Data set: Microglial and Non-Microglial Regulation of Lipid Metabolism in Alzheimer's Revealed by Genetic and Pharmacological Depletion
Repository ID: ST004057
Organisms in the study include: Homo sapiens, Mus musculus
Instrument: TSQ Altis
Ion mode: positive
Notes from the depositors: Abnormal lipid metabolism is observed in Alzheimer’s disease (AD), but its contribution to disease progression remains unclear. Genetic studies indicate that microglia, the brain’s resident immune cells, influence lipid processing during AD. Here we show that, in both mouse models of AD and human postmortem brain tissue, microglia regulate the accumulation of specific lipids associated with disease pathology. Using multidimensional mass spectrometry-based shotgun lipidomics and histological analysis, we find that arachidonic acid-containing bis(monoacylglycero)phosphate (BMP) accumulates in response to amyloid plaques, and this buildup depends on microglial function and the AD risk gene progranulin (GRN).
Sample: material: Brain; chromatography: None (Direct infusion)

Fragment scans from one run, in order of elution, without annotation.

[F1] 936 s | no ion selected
411.750, 29% / 420.333, 39% / 425.889, 19% / 432.179, 100% / 453.594, 34% / 458.190, 71% / 460.242, 49% / 466.917, 14% / 471.930, 35% / 482.583, 16% / 506.667, 18% / 508.187, 36% / 513.000, 16% / 521.670, 24% / 531.203, 36% / 532.234, 26% / 532.750, 23% / 536.163, 30% / 536.754, 14% / 545.153, 47% / 562.417, 43% / 569.000, 24%

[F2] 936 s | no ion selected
409.000, 35% / 411.420, 51% / 423.052, 47% / 425.250, 32% / 432.402, 54% / 440.250, 38% / 454.470, 77% / 455.334, 53% / 458.034, 100% / 459.414, 81% / 460.584, 42% / 462.000, 74% / 463.079, 40% / 473.000, 31% / 481.584, 30% / 484.856, 42% / 507.083, 33% / 516.833, 35% / 532.255, 89% / 565.374, 58% / 571.842, 30% / 583.084, 56%

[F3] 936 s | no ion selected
406.333, 32% / 420.000, 30% / 426.068, 39% / 431.973, 96% / 445.454, 59% / 458.524, 64% / 472.750, 24% / 475.418, 35% / 478.583, 31% / 480.146, 81% / 482.833, 55% / 493.002, 76% / 505.000, 70% / 507.950, 43% / 525.500, 46% / 531.890, 24% / 534.348, 100% / 543.250, 27% / 552.863, 24% / 558.917, 42% / 562.251, 82% / 567.083, 70%

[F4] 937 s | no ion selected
401.333, 62% / 421.168, 57% / 432.311, 59% / 433.325, 39% / 443.505, 29% / 458.420, 25% / 463.554, 88% / 466.751, 24% / 469.920, 23% / 471.069, 24% / 474.250, 23% / 480.417, 30% / 486.231, 35% / 488.502, 63% / 492.001, 82% / 493.084, 100% / 495.918, 41% / 506.442, 31% / 508.163, 41% / 539.167, 29% / 550.917, 43% / 557.917, 30%

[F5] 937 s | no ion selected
412.001, 26% / 413.918, 61% / 418.883, 98% / 434.170, 27% / 437.084, 28% / 442.006, 31% / 450.918, 69% / 462.834, 100% / 463.833, 49% / 485.086, 44% / 485.920, 47% / 489.417, 46% / 493.918, 25% / 504.656, 28% / 505.257, 47% / 515.254, 39% / 532.339, 80% / 544.668, 41% / 551.417, 72% / 552.000, 23% / 581.567, 61% / 590.667, 36%

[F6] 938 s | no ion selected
402.000, 20% / 405.418, 52% / 408.264, 100% / 410.865, 19% / 432.332, 21% / 433.167, 42% / 435.833, 39% / 444.296, 26% / 458.000, 17% / 468.333, 27% / 473.259, 25% / 480.583, 16% / 486.248, 59% / 502.084, 49% / 508.255, 39% / 527.917, 28% / 530.756, 26% / 532.237, 47% / 534.167, 21% / 541.835, 80% / 548.251, 24% / 596.417, 31%

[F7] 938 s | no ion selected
405.250, 12% / 409.358, 36% / 432.068, 46% / 436.583, 14% / 444.174, 16% / 453.500, 16% / 456.750, 33% / 457.417, 15% / 458.102, 42% / 460.115, 26% / 477.333, 23% / 485.113, 43% / 486.320, 38% / 487.306, 93% / 488.226, 100% / 506.502, 19% / 508.077, 35% / 525.187, 15% / 533.003, 17% / 537.085, 13% / 547.002, 47% / 596.500, 14%

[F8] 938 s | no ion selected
418.353, 81% / 432.224, 36% / 447.668, 67% / 458.344, 100% / 472.417, 26% / 481.205, 57% / 485.294, 43% / 486.417, 77% / 498.250, 34% / 500.917, 58% / 515.500, 24% / 521.000, 24% / 526.417, 24% / 532.251, 34% / 535.167, 53% / 536.292, 91% / 554.000, 29% / 565.087, 31% / 571.250, 32% / 577.917, 48% / 589.170, 29% / 596.583, 42%

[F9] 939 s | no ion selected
420.335, 33% / 432.298, 46% / 439.002, 39% / 455.420, 74% / 464.439, 68% / 468.667, 68% / 484.583, 33% / 486.129, 36% / 487.390, 42% / 488.347, 75% / 501.585, 85% / 502.172, 59% / 508.417, 37% / 509.454, 48% / 514.003, 26% / 520.000, 22% / 521.169, 85% / 550.501, 100% / 551.571, 78% / 569.500, 42% / 570.579, 30% / 590.418, 50%

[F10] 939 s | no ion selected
405.418, 74% / 418.260, 34% / 432.387, 78% / 438.502, 53% / 445.750, 31% / 458.168, 76% / 460.333, 59% / 468.251, 55% / 482.251, 72% / 485.335, 31% / 488.083, 32% / 500.001, 100% / 506.085, 33% / 509.414, 46% / 514.248, 54% / 526.667, 44% / 532.123, 51% / 547.667, 25% / 553.917, 52% / 570.083, 79% / 576.833, 50% / 581.167, 26%

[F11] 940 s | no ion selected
402.083, 43% / 410.752, 52% / 420.333, 28% / 429.672, 35% / 443.917, 26% / 449.495, 79% / 458.423, 100% / 464.016, 32% / 470.415, 64% / 471.467, 63% / 477.175, 50% / 488.417, 41% / 501.417, 29% / 506.669, 26% / 514.000, 44% / 524.338, 32% / 533.294, 41% / 545.500, 41% / 551.908, 48% / 564.417, 78% / 588.333, 28% / 597.253, 38%

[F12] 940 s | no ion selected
408.252, 47% / 411.261, 100% / 426.000, 51% / 459.502, 26% / 465.416, 56% / 470.083, 78% / 488.383, 97% / 489.134, 61% / 492.919, 68% / 495.516, 43% / 507.791, 40% / 513.500, 26% / 515.583, 26% / 528.671, 57% / 537.837, 50% / 558.002, 49% / 561.668, 36% / 564.000, 70% / 574.168, 29% / 577.083, 31% / 594.089, 38% / 599.168, 59%
